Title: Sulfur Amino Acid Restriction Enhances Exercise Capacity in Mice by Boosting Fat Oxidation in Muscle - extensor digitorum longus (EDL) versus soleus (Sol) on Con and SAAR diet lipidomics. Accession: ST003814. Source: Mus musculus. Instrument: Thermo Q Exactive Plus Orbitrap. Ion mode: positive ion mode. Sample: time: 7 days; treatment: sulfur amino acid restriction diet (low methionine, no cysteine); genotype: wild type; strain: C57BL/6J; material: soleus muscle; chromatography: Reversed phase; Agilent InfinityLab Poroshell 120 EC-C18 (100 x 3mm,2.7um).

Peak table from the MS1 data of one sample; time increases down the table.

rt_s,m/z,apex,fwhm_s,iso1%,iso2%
745,451.450,2.8e5,16,38,-
745,753.722,2.7e5,6,-,-
745,444.368,1.8e5,8,-,-
745,608.597,1.8e5,11,-,-
747,487.462,1.7e6,10,33,-
747,489.477,1.5e6,10,33,22
747,775.710,1.4e6,84,42,-
747,566.586,8.4e5,10,35,-
747,410.338,8.2e5,10,27,-
747,433.414,7.3e5,10,29,-
747,636.628,7.2e5,13,-,-
747,701.560,6.5e5,9,37,-
747,549.524,5.5e5,14,34,-
747,578.586,5.0e5,8,51,-
747,561.535,2.0e5,9,-,-
747,866.831,2.0e5,6,-,-
747,470.410,1.9e5,7,-,-
748,566.550,9.0e5,14,38,-
748,501.463,5.5e5,11,30,-
748,552.571,4.0e5,11,40,-
748,524.540,3.6e5,11,33,-
748,468.477,2.8e5,16,31,-
748,622.612,2.5e5,20,54,-
749,650.644,3.2e5,14,51,-
751,980.645,1.2e6,10,66,21
751,530.493,4.0e5,42,38,-
751,444.391,3.7e5,56,-,-
751,497.304,2.6e5,10,-,-
751,383.351,2.3e5,10,-,-
751,985.600,2.1e5,7,56,-
751,540.498,1.7e5,13,-,-
752,354.372,2.0e5,9,-,-
752,443.315,1.7e5,7,-,-
755,704.521,1.0e6,13,40,11
755,663.639,9.3e5,14,44,-
755,750.744,2.0e5,13,50,-
757,802.537,3.9e5,13,61,-
757,370.331,3.5e5,9,30,-
757,950.634,3.1e5,10,53,-
757,428.373,2.8e5,10,-,-
757,353.304,2.7e5,10,29,-
757,256.263,2.1e5,11,-,-
757,375.286,1.8e5,9,-,-
758,939.595,6.6e5,9,60,-
758,689.558,5.8e5,10,43,-
758,682.459,4.6e5,10,42,-
758,665.432,4.4e5,9,33,-
759,647.422,1.0e6,14,50,11
759,383.330,7.3e5,30,24,-
759,752.537,5.4e5,13,52,-
759,472.399,5.3e5,14,24,-
759,423.361,5.3e5,16,-,-
759,676.303,2.7e5,10,-,-
759,764.537,2.6e5,11,52,-
759,399.346,2.6e5,14,-,-
759,955.568,2.3e5,9,56,-
759,700.634,1.9e5,16,-,-
759,421.328,1.8e5,10,-,-
759,683.407,1.7e5,9,-,-
759,761.501,1.7e5,9,43,-
761,770.712,1.2e6,16,53,-
761,782.712,6.9e5,11,50,-
761,353.341,5.0e5,11,23,-
761,705.589,4.4e5,14,52,-
761,728.665,3.6e5,14,54,-
761,624.592,2.7e5,24,-,-
761,516.477,2.4e5,56,-,-
761,741.661,2.1e5,18,53,-
761,738.521,2.1e5,10,53,-
762,443.387,1.2e6,54,-,-
762,666.601,3.2e5,140,-,-
762,412.341,2.1e5,10,-,-
762,488.394,2.0e5,10,-,-
764,411.361,1.3e6,10,26,-
764,522.597,1.2e6,10,39,10
764,719.569,9.0e5,9,45,-
764,506.362,4.0e5,9,35,-
764,284.294,3.5e5,20,-,-
764,431.351,2.3e5,10,-,-
765,698.454,1.7e6,10,47,12
765,766.558,1.6e6,9,46,9
765,577.518,1.2e6,11,45,-
765,749.532,5.5e5,9,44,-
765,395.387,4.6e5,38,-,-
765,780.531,4.2e5,7,52,-
765,726.485,2.8e5,9,44,-
765,703.409,1.9e5,9,-,-
766,681.428,1.2e6,9,42,9
766,671.608,6.2e5,11,46,-
766,924.269,4.4e5,10,79,63
766,771.514,4.2e5,11,48,-
766,433.330,3.7e5,21,31,-
766,754.516,3.2e5,9,51,-
766,561.560,2.5e5,11,49,-
766,798.543,2.1e5,11,47,-
768,374.305,6.6e5,9,21,-
768,728.521,2.6e5,11,48,-
769,413.362,2.5e5,10,-,-
769,742.480,2.3e5,11,56,-
769,674.287,1.9e5,8,-,-
769,447.419,1.7e5,82,-,-
771,651.534,4.1e5,11,43,-
771,880.590,3.7e5,11,55,-
771,603.534,2.2e5,21,46,-
771,863.563,2.0e5,8,48,-
771,362.338,2.0e5,10,-,-
771,791.732,1.8e5,47,-,-
772,928.590,1.3e6,10,56,-
772,911.565,3.5e5,8,57,-
772,933.546,3.4e5,11,59,-
772,852.553,1.9e5,13,61,-
774,887.563,1.3e6,10,52,16
774,627.534,1.2e6,10,51,10
774,909.545,1.0e6,10,49,-
774,800.519,7.9e5,11,51,-
774,584.524,2.7e5,16,48,-
774,931.527,2.5e5,11,45,-
775,385.345,6.2e5,11,26,-
775,594.581,2.7e5,35,40,-
775,847.732,2.1e5,114,-,-
776,828.553,1.3e6,17,52,14
776,754.537,1.3e6,10,47,12
776,649.401,8.8e5,10,47,-
776,666.427,3.1e5,11,57,-
776,736.505,2.4e5,8,54,-
778,696.474,1.7e6,10,42,10
778,768.531,1.4e6,18,48,12
778,796.563,9.8e5,18,-,-
778,740.500,9.6e5,18,-,-
778,812.557,8.7e5,8,45,-
778,791.511,8.0e5,15,47,19
778,679.448,7.1e5,8,49,-
778,717.424,5.0e5,18,50,-
778,409.403,4.9e5,39,30,-
778,445.403,4.5e5,91,-,-
778,355.320,3.1e5,11,-,-
778,724.506,2.6e5,10,36,-
778,506.420,2.1e5,55,-,-
778,776.519,1.9e5,11,-,-
778,775.517,1.9e5,10,-,-
779,369.335,7.8e5,8,21,-
779,777.495,7.2e5,15,55,-
779,753.495,6.4e5,15,50,32
779,517.388,2.9e5,10,-,-
779,752.519,2.7e5,18,-,-
779,790.247,2.6e5,7,63,41
779,493.388,2.0e5,11,-,-
779,840.552,2.0e5,14,56,-
779,805.527,1.8e5,7,65,-
779,604.493,1.7e5,7,-,-
781,858.524,8.4e5,11,46,15
781,418.331,5.8e5,10,-,-
781,788.542,4.3e5,11,40,-
781,407.351,4.2e5,10,26,-
781,469.364,2.6e5,10,-,-
781,880.506,2.4e5,10,52,-
782,930.606,2.8e5,10,54,-
783,812.541,4.6e5,11,45,-
783,676.302,3.7e5,10,-,-
783,447.358,1.7e5,13,-,-
785,718.536,2.7e5,13,54,-
785,810.765,1.9e5,14,63,-
785,792.573,1.8e5,14,-,-
785,861.747,1.8e5,62,-,-
786,738.743,1.6e6,10,48,12
786,766.775,1.5e6,10,58,14
786,723.707,1.3e6,10,42,12
786,710.712,6.5e5,10,46,-
786,644.466,5.6e5,11,45,-
786,782.770,5.6e5,14,61,-
786,741.504,4.9e5,18,32,-
786,754.739,4.6e5,32,53,-
786,747.706,4.2e5,13,59,-
786,618.226,2.6e5,8,-,-
786,689.643,2.6e5,8,-,-
786,489.393,2.2e5,14,-,-
786,824.780,2.2e5,11,-,-
786,798.764,1.9e5,15,68,-
788,795.550,9.0e5,18,-,-
788,761.722,7.5e5,15,47,13
788,647.642,5.3e5,11,42,-
788,797.566,4.9e5,20,29,-
788,784.527,3.1e5,18,61,-
788,610.576,2.4e5,15,50,-
788,420.276,2.1e5,18,-,-
789,837.573,5.7e5,10,42,-
789,736.490,3.4e5,11,49,-
789,803.537,2.5e5,8,-,-
789,834.563,2.4e5,11,54,-
790,786.505,6.6e5,13,55,-
790,906.605,3.2e5,11,54,-
790,658.482,3.0e5,8,43,-
790,524.539,2.1e5,17,41,-
790,889.578,1.9e5,8,52,-
790,629.549,1.8e5,13,-,-
790,842.528,1.8e5,10,-,-
792,781.691,1.6e6,14,55,22
792,384.325,1.0e6,20,31,-
792,844.748,9.2e5,14,57,19
792,818.733,6.5e5,83,-,-
